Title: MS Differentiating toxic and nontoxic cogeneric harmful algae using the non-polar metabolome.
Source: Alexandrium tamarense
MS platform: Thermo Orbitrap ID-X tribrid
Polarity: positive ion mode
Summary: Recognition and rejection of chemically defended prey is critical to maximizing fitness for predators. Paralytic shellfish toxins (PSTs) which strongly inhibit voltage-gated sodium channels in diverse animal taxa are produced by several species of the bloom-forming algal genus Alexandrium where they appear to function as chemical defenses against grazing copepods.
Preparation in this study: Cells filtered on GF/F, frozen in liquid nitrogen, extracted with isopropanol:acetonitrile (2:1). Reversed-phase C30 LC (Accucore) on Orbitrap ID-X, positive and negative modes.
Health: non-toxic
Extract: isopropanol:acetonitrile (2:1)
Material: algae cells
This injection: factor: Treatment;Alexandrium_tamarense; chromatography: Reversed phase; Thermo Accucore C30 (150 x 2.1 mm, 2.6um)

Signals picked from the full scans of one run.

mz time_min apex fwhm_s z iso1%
1734.290 7.17 7.2e5 3 1 132
1756.354 7.17 5.4e5 3 1 105
565.245 7.17 5.0e5 2 - -
928.737 7.17 3.9e5 5 1 69
783.669 7.17 3.8e5 3 - -
848.677 7.18 3.3e6 4 1 58
945.610 7.18 1.8e6 3 1 50
798.661 7.18 1.3e6 4 1 66
902.723 7.18 9.6e5 3 1 51
1456.106 7.18 9.2e5 4 1 100
1708.274 7.18 8.1e5 3 1 120
881.606 7.18 8.0e5 3 1 75
173.448 7.18 7.8e5 3 - -
718.635 7.18 7.2e5 3 1 68
982.750 7.18 6.6e5 3 1 76
882.755 7.18 5.5e5 4 1 69
569.456 7.18 5.1e5 3 - -
954.776 7.18 4.9e5 7 1 69
838.750 7.18 4.0e5 9 - -
812.677 7.19 2.9e6 3 - -
862.749 7.19 1.3e6 3 1 81
888.765 7.19 8.3e5 4 1 74
891.727 7.19 5.9e5 3 - -
782.666 7.19 4.3e5 3 - -
959.635 7.19 3.6e5 3 - -
867.705 7.20 6.7e5 4 1 46
929.764 7.20 6.4e5 6 - -
1068.349 7.20 5.5e5 4 - -
1482.122 7.20 4.2e5 2 1 49
992.770 7.20 8.1e5 3 - -
865.690 7.20 7.6e5 4 1 42
413.266 7.20 4.8e5 4 - -
1230.366 7.20 4.6e5 4 1 110
1019.710 7.21 3.5e6 3 1 75
1229.346 7.21 2.5e6 4 1 112
969.694 7.21 2.4e6 3 1 84
1034.817 7.21 1.7e6 4 1 88
1098.849 7.21 1.5e6 4 1 78
1049.836 7.21 1.5e6 3 1 41
1042.786 7.21 1.4e6 3 1 84
